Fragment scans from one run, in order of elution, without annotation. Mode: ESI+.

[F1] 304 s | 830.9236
Product m/z | Abundance
86.093 | 22
159.093 | 34
188.077 | 26
205.101 | 54
231.067 | 27
258.111 | 57
262.045 | 22
286.137 | 31
302.115 | 83
333.187 | 100
334.192 | 45
399.132 | 28
417.145 | 46
418.149 | 24
432.268 | 26
530.217 | 50
643.311 | 31
827.960 | 42

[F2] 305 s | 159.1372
Product m/z | Abundance
89.058 | 34
103.056 | 13
112.078 | 17
159.135 | 100

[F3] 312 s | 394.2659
Product m/z | Abundance
138.053 | 8
168.039 | 9
197.134 | 11
198.046 | 7
261.087 | 10
285.181 | 9
327.179 | 3
330.941 | 4
348.112 | 7
371.209 | 8
377.243 | 6
383.936 | 2
394.262 | 100

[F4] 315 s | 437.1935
Product m/z | Abundance
175.108 | 55
245.119 | 39
259.058 | 64
261.054 | 16
274.094 | 51
293.119 | 100
331.215 | 56
358.221 | 48
373.124 | 38
394.905 | 51
398.846 | 21
401.923 | 18
435.003 | 51

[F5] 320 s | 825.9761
Product m/z | Abundance
164.927 | 25
229.134 | 19
230.092 | 18
237.130 | 31
243.001 | 23
245.899 | 30
249.917 | 16
251.105 | 19
337.899 | 28
338.869 | 18
439.393 | 17
471.359 | 18
538.299 | 18
563.903 | 19
613.707 | 32
745.880 | 20
805.124 | 18
825.977 | 100

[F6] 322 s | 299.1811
Product m/z | Abundance
95.075 | 51
109.104 | 41
239.103 | 55
239.227 | 100
240.241 | 43
241.138 | 33
253.174 | 58
262.230 | 27
268.261 | 28
283.156 | 70
297.237 | 78

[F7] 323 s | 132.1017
Product m/z | Abundance
86.093 | 17
132.104 | 100

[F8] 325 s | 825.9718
Product m/z | Abundance
201.120 | 67
245.893 | 100
247.142 | 55
274.892 | 73
286.172 | 52
313.142 | 86
318.909 | 51
330.801 | 59
363.939 | 51
406.154 | 49
409.158 | 70
441.259 | 60
466.189 | 70
510.099 | 84
543.971 | 59
601.292 | 64
604.912 | 60
713.972 | 53

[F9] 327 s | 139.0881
Product m/z | Abundance
110.054 | 75
111.971 | 23
121.040 | 67
121.059 | 93
121.078 | 100

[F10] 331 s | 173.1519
Product m/z | Abundance
89.057 | 100
101.049 | 76
117.090 | 22
118.967 | 39
121.087 | 78

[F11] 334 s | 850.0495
Product m/z | Abundance
225.951 | 24
245.921 | 20
254.977 | 20
270.139 | 17
319.940 | 19
337.944 | 23
392.097 | 18
413.928 | 21
449.893 | 18
655.946 | 18
675.880 | 17
768.354 | 18
807.855 | 35
807.898 | 35
808.007 | 100
808.126 | 18
809.008 | 25
850.051 | 31

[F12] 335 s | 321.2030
Product m/z | Abundance
84.958 | 22
153.125 | 15
233.028 | 23
289.100 | 20
317.094 | 13
319.048 | 13
319.343 | 5
321.205 | 100

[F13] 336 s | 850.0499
Product m/z | Abundance
210.927 | 10
238.959 | 10
319.922 | 9
319.956 | 8
387.982 | 10
401.235 | 8
477.242 | 8
493.162 | 9
524.009 | 10
532.997 | 9
563.974 | 10
675.928 | 11
675.961 | 15
693.970 | 8
807.912 | 8
808.006 | 100
809.030 | 9
850.045 | 37

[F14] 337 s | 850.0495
Product m/z | Abundance
219.088 | 13
228.916 | 12
239.954 | 14
256.960 | 17
282.106 | 14
289.241 | 14
393.244 | 15
432.925 | 13
439.991 | 13
472.367 | 12
627.008 | 13
675.965 | 12
699.226 | 14
807.999 | 100
808.990 | 19
826.878 | 12
847.865 | 12
850.055 | 48

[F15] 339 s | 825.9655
Product m/z | Abundance
233.136 | 13
241.060 | 14
245.900 | 16
247.935 | 21
254.941 | 14
259.949 | 14
263.900 | 14
266.885 | 14
301.171 | 17
348.160 | 17
353.915 | 20
357.888 | 15
419.244 | 23
447.919 | 17
489.986 | 18
583.922 | 17
615.257 | 15
825.961 | 100

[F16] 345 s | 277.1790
Product m/z | Abundance
91.051 | 5
119.067 | 6
137.061 | 24
191.080 | 15
203.119 | 25
221.113 | 100
222.116 | 8
275.222 | 18

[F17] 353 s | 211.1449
Product m/z | Abundance
86.099 | 100
169.068 | 49
183.151 | 55
185.118 | 53
192.997 | 77
209.187 | 54

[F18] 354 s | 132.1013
Product m/z | Abundance
86.096 | 45
115.072 | 13
132.104 | 100

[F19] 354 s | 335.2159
Product m/z | Abundance
125.036 | 79
181.933 | 52
183.858 | 21
220.124 | 90
274.094 | 94
277.222 | 46
289.832 | 54
298.992 | 100
313.036 | 85

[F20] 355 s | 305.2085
Product m/z | Abundance
162.090 | 8
203.069 | 9
212.233 | 8
245.104 | 5
246.073 | 7
270.985 | 3
278.223 | 5
281.058 | 5
301.968 | 3
303.255 | 4
305.204 | 100

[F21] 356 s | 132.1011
Product m/z | Abundance
86.097 | 30
132.101 | 100

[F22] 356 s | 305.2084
Product m/z | Abundance
212.237 | 21
224.037 | 27
224.892 | 7
245.130 | 13
283.094 | 14
288.231 | 22
305.210 | 100

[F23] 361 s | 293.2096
Product m/z | Abundance
95.082 | 91
149.027 | 76
166.083 | 65
224.963 | 81
291.162 | 100

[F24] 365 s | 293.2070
Product m/z | Abundance
93.067 | 11
132.985 | 4
174.052 | 7
182.084 | 15
190.169 | 9
197.126 | 7
228.862 | 10
234.124 | 12
234.883 | 6
235.096 | 7
247.205 | 12
264.205 | 11
274.990 | 11
293.207 | 100

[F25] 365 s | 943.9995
Product m/z | Abundance
201.159 | 6
253.081 | 17
344.195 | 18
344.784 | 18
364.131 | 8
390.741 | 10
467.279 | 11
588.766 | 12
616.357 | 14
634.943 | 6
645.212 | 10
654.331 | 16
686.028 | 8
691.540 | 16
699.273 | 15
921.044 | 7
942.099 | 17
943.994 | 100

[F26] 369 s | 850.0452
Product m/z | Abundance
138.037 | 6
175.987 | 6
198.088 | 7
299.915 | 4
406.245 | 5
415.061 | 4
419.282 | 8
423.956 | 5
436.312 | 100
437.272 | 4
437.314 | 18
438.310 | 9
440.080 | 5
706.044 | 4
767.311 | 5
808.000 | 46
808.991 | 6
850.058 | 10

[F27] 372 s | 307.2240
Product m/z | Abundance
123.108 | 24
307.223 | 100

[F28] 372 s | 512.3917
Product m/z | Abundance
102.092 | 10
123.115 | 6
229.157 | 10
242.301 | 11
255.135 | 8
255.233 | 14
256.269 | 8
312.296 | 50
313.129 | 7
313.292 | 37
314.209 | 7
314.250 | 6
314.291 | 9
338.247 | 7
373.151 | 7
374.764 | 7
395.264 | 7
512.394 | 100

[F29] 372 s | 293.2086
Product m/z | Abundance
235.093 | 8
293.207 | 100

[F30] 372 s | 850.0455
Product m/z | Abundance
182.086 | 15
227.902 | 22
236.964 | 14
245.941 | 20
284.969 | 16
295.939 | 19
297.899 | 14
415.257 | 14
431.937 | 16
451.964 | 16
461.990 | 14
518.247 | 17
523.446 | 14
555.842 | 15
807.667 | 16
808.013 | 100
808.979 | 38
850.044 | 33

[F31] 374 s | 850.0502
Product m/z | Abundance
237.968 | 11
245.926 | 12
259.918 | 12
309.229 | 12
339.904 | 12
407.292 | 11
431.939 | 18
446.262 | 11
467.140 | 16
471.951 | 21
619.383 | 13
635.928 | 12
675.983 | 41
748.251 | 13
807.881 | 16
807.995 | 100
809.003 | 26
850.063 | 36

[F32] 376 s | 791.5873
Product m/z | Abundance
173.077 | 10
319.224 | 6
372.088 | 7
407.251 | 10
407.288 | 100
408.277 | 12
408.307 | 13
409.292 | 9
423.263 | 6
429.269 | 4
524.756 | 7
541.161 | 5
556.271 | 6
563.760 | 4
601.962 | 5
688.529 | 5
700.289 | 9
748.476 | 7

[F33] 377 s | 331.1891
Product m/z | Abundance
112.112 | 64
190.956 | 36
197.132 | 55
201.147 | 64
237.913 | 21
245.738 | 42
275.117 | 63
276.130 | 100
289.739 | 25
307.065 | 55
317.981 | 20
327.105 | 40
329.198 | 44

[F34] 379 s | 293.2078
Product m/z | Abundance
80.948 | 10
180.057 | 10
197.129 | 12
213.074 | 8
229.080 | 9
233.108 | 5
233.127 | 15
291.204 | 7
293.209 | 100

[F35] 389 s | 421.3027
Product m/z | Abundance
169.055 | 12
230.111 | 21
277.218 | 23
404.248 | 20
404.285 | 17
419.049 | 14
419.263 | 23
419.275 | 30
419.421 | 5
421.297 | 100

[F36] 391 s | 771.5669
Product m/z | Abundance
130.046 | 37
148.052 | 13
149.030 | 15
202.900 | 15
341.260 | 13
345.236 | 16
357.153 | 11
363.182 | 15
371.186 | 13
385.304 | 16
386.288 | 100
387.275 | 46
388.294 | 13
418.184 | 13
435.311 | 13
533.589 | 15
562.134 | 15
735.202 | 13

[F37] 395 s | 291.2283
Product m/z | Abundance
164.904 | 12
233.117 | 11
263.037 | 4
289.123 | 5
291.231 | 100

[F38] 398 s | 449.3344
Product m/z | Abundance
152.070 | 33
168.065 | 35
180.067 | 25
197.096 | 100
199.082 | 41
327.005 | 21
334.000 | 40
372.178 | 19
388.165 | 55
404.285 | 33
432.262 | 35

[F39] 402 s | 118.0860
Product m/z | Abundance
118.070 | 22
118.089 | 100

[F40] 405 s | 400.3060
Product m/z | Abundance
99.048 | 15
102.037 | 20
130.048 | 67
131.045 | 12
148.027 | 19
148.062 | 100
245.229 | 22
273.182 | 22
321.257 | 13
339.212 | 11
339.264 | 11
343.139 | 10
343.291 | 16
349.261 | 11
363.338 | 10
383.318 | 19
385.267 | 10
393.139 | 11

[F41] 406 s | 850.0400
Product m/z | Abundance
245.954 | 17
360.925 | 13
362.938 | 15
415.157 | 12
421.734 | 14
424.755 | 16
434.203 | 11
443.779 | 11
451.953 | 12
474.135 | 11
486.323 | 12
523.921 | 12
546.604 | 11
692.445 | 15
710.132 | 17
776.079 | 13
807.921 | 19
808.002 | 100

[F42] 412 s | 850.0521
Product m/z | Abundance
253.981 | 20
256.828 | 12
267.013 | 15
279.958 | 14
291.084 | 15
317.940 | 17
318.888 | 14
425.257 | 12
435.307 | 30
436.330 | 27
437.337 | 16
447.151 | 15
543.967 | 22
548.220 | 12
583.962 | 13
675.883 | 12
808.000 | 100
808.994 | 45

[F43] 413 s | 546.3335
Product m/z | Abundance
172.023 | 10
262.105 | 7
263.046 | 55
319.057 | 7
319.108 | 47
375.129 | 15
375.173 | 76
375.275 | 10
376.182 | 25
377.174 | 10
426.286 | 8
431.237 | 22
432.221 | 14
487.234 | 15
487.297 | 100
488.309 | 35
489.296 | 9
509.264 | 8

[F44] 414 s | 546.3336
Product m/z | Abundance
250.121 | 6
263.041 | 63
264.030 | 9
288.001 | 8
319.112 | 55
320.117 | 16
375.171 | 58
376.167 | 11
401.265 | 8
431.231 | 33
432.235 | 11
487.295 | 100
488.253 | 8
488.290 | 31
489.150 | 6
489.291 | 6
505.219 | 6
509.247 | 9

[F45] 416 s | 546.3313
Product m/z | Abundance
83.878 | 9
119.085 | 16
183.081 | 11
241.176 | 9
263.045 | 44
277.062 | 13
319.110 | 93
320.086 | 14
320.121 | 22
375.166 | 98
376.116 | 9
427.227 | 15
431.229 | 28
461.280 | 15
487.203 | 19
487.242 | 13
487.291 | 100
488.299 | 68

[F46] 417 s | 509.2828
Product m/z | Abundance
241.081 | 10
256.819 | 10
310.753 | 15
368.068 | 9
369.232 | 4
453.225 | 7
477.271 | 11
492.997 | 5
507.248 | 29
507.376 | 25
509.285 | 100

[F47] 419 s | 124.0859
Product m/z | Abundance
123.092 | 21
124.038 | 14
124.055 | 14
124.085 | 100

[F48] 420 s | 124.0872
Product m/z | Abundance
113.963 | 13
124.088 | 100

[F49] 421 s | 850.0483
Product m/z | Abundance
193.082 | 17
203.131 | 19
233.137 | 22
245.938 | 23
249.897 | 18
254.969 | 23
330.162 | 18
382.704 | 25
401.013 | 23
655.969 | 23
675.995 | 31
677.993 | 19
747.024 | 19
795.059 | 19
807.924 | 55
808.000 | 100
808.967 | 20
809.028 | 24

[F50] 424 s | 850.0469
Product m/z | Abundance
111.972 | 18
236.959 | 17
315.127 | 14
320.896 | 11
337.939 | 13
359.954 | 17
381.805 | 18
395.738 | 13
436.301 | 15
449.332 | 11
563.961 | 16
607.614 | 14
617.810 | 11
675.983 | 26
807.876 | 17
808.012 | 100
808.997 | 26
850.057 | 20

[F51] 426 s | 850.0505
Product m/z | Abundance
236.960 | 18
248.880 | 22
289.937 | 18
328.969 | 22
363.863 | 19
436.300 | 95
437.302 | 32
461.989 | 21
543.953 | 38
548.941 | 19
583.929 | 21
652.178 | 24
675.920 | 21
675.987 | 35
807.858 | 19
807.983 | 100
810.005 | 42
850.059 | 69

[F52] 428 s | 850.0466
Product m/z | Abundance
164.917 | 15
228.912 | 14
237.972 | 11
261.166 | 14
322.911 | 11
343.220 | 12
388.966 | 14
443.161 | 11
445.968 | 10
471.943 | 11
518.998 | 10
523.949 | 15
629.965 | 12
676.005 | 23
808.015 | 100
809.037 | 21
846.909 | 11
850.037 | 14

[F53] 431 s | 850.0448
Product m/z | Abundance
211.130 | 14
216.918 | 20
245.938 | 14
288.014 | 25
359.958 | 13
404.887 | 14
407.052 | 18
411.940 | 15
456.932 | 17
582.987 | 17
583.976 | 20
635.968 | 16
807.696 | 23
808.007 | 100
808.050 | 31
808.974 | 25
810.008 | 32
850.037 | 31

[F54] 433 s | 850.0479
Product m/z | Abundance
191.101 | 20
211.011 | 18
215.026 | 16
227.927 | 15
245.933 | 28
258.969 | 18
313.272 | 21
350.250 | 24
350.769 | 44
353.262 | 24
449.948 | 18
460.988 | 15
515.400 | 18
541.976 | 16
577.248 | 16
675.986 | 19
807.998 | 100
809.001 | 44

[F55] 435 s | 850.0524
Product m/z | Abundance
244.127 | 13
247.941 | 14
293.820 | 18
353.255 | 16
387.235 | 14
388.991 | 17
411.912 | 17
419.959 | 20
519.244 | 16
655.906 | 20
675.306 | 18
675.963 | 15
807.863 | 33
807.941 | 21
807.998 | 100
808.979 | 19
809.028 | 32
850.058 | 53

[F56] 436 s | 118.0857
Product m/z | Abundance
117.963 | 12
118.059 | 19
118.086 | 100
118.122 | 7

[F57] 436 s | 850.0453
Product m/z | Abundance
198.978 | 18
227.125 | 14
229.160 | 15
232.944 | 11
297.955 | 17
299.731 | 13
379.026 | 14
387.244 | 12
435.319 | 10
453.944 | 13
493.257 | 10
500.987 | 11
521.648 | 13
543.972 | 10
807.996 | 100
808.996 | 21
809.039 | 11
850.050 | 45

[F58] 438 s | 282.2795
Product m/z | Abundance
111.079 | 15
121.095 | 15
125.091 | 15
137.128 | 16
149.135 | 21
164.936 | 15
167.143 | 11
243.226 | 16
265.256 | 14
265.287 | 11
282.283 | 100

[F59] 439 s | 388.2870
Product m/z | Abundance
102.030 | 18
104.055 | 33
120.069 | 13
130.048 | 21
131.087 | 4
150.056 | 100
219.166 | 15
225.033 | 11
322.284 | 11
340.272 | 25
341.049 | 10
367.807 | 13
370.273 | 5
386.305 | 12

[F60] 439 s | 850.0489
Product m/z | Abundance
196.873 | 13
228.915 | 14
236.970 | 14
263.895 | 12
265.943 | 13
268.994 | 10
277.016 | 12
345.244 | 12
402.165 | 10
425.010 | 12
543.961 | 18
551.999 | 10
594.022 | 14
607.031 | 11
730.376 | 10
808.000 | 100
808.998 | 36
850.057 | 26

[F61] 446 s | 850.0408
Product m/z | Abundance
230.895 | 8
247.932 | 8
248.914 | 11
253.138 | 8
299.906 | 12
299.938 | 9
312.781 | 11
319.816 | 10
365.926 | 9
377.836 | 11
553.265 | 9
655.996 | 11
694.002 | 15
774.322 | 9
807.928 | 16
807.991 | 100
808.976 | 13
811.991 | 14

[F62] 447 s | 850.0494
Product m/z | Abundance
221.949 | 20
233.157 | 13
247.929 | 20
256.082 | 15
303.012 | 21
319.921 | 35
322.979 | 28
403.125 | 15
451.955 | 15
472.951 | 18
561.990 | 14
643.150 | 15
655.969 | 20
656.022 | 13
675.956 | 45
807.993 | 100
809.002 | 18
850.057 | 67

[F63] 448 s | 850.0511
Product m/z | Abundance
225.940 | 12
244.939 | 15
306.961 | 20
340.804 | 15
359.868 | 17
428.698 | 14
443.037 | 14
471.956 | 11
479.016 | 12
491.989 | 11
535.257 | 12
563.955 | 26
584.960 | 14
675.979 | 29
676.985 | 12
761.629 | 13
807.996 | 100
809.005 | 19

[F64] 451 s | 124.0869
Product m/z | Abundance
123.042 | 7
123.089 | 11
124.057 | 5
124.087 | 100

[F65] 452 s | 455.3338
Product m/z | Abundance
80.942 | 100
225.883 | 70
359.229 | 36
360.723 | 45
370.731 | 46
417.354 | 79

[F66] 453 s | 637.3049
Product m/z | Abundance
80.950 | 4
147.088 | 4
164.914 | 6
227.048 | 4
256.866 | 4
260.978 | 4
307.812 | 5
313.120 | 4
337.022 | 18
338.014 | 8
393.081 | 10
525.130 | 4
525.160 | 5
525.196 | 8
581.214 | 20
581.240 | 22
582.247 | 14
637.309 | 100

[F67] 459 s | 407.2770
Product m/z | Abundance
80.950 | 6
164.937 | 4
169.046 | 9
178.127 | 6
191.092 | 2
198.862 | 8
222.182 | 7
225.128 | 14
235.124 | 9
250.167 | 7
250.189 | 12
264.161 | 8
268.864 | 4
319.293 | 7
372.740 | 2
403.474 | 3
407.278 | 100

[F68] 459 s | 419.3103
Product m/z | Abundance
195.104 | 13
219.115 | 13
239.227 | 9
242.833 | 5
321.159 | 11
330.167 | 13
417.296 | 7
419.312 | 100

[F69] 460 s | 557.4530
Product m/z | Abundance
223.055 | 15
225.067 | 15
273.132 | 12
283.837 | 29
300.065 | 17
301.202 | 100
302.219 | 32
303.210 | 23
319.217 | 22
372.090 | 23
375.150 | 14
408.952 | 18
441.303 | 15
490.060 | 14
522.656 | 16
538.210 | 14
555.299 | 25
555.419 | 11

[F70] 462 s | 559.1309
Product m/z | Abundance
134.103 | 12
177.115 | 8
208.020 | 8
218.059 | 6
225.061 | 5
246.127 | 12
268.006 | 8
282.061 | 6
287.013 | 11
292.261 | 9
361.029 | 6
372.107 | 6
373.102 | 15
374.100 | 8
501.044 | 7
542.272 | 5
557.580 | 6
559.128 | 100

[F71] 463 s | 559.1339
Product m/z | Abundance
125.042 | 9
177.870 | 10
223.076 | 11
237.107 | 13
299.059 | 12
372.091 | 17
373.082 | 15
373.118 | 11
375.078 | 12
400.729 | 13
403.778 | 13
431.081 | 13
458.281 | 8
468.222 | 12
469.438 | 9
503.454 | 9
536.833 | 9
559.126 | 100

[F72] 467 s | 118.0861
Product m/z | Abundance
100.954 | 13
118.084 | 100

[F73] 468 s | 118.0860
Product m/z | Abundance
94.945 | 14
97.489 | 7
105.764 | 7
118.087 | 100

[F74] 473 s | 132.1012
Product m/z | Abundance
86.098 | 71
132.100 | 100

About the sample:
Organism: Staphylococcus epidermidis
Mass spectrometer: maXis
Study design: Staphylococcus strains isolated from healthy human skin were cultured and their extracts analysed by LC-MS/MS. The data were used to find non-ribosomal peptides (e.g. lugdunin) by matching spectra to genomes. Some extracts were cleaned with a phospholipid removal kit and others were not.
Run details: material: bacterial culture supernatant extract; setting: healthy human skin isolate; medium: Tryptic Soy Broth; extract: methanol
Title: Staphylococcus healthy skin isolates
Repository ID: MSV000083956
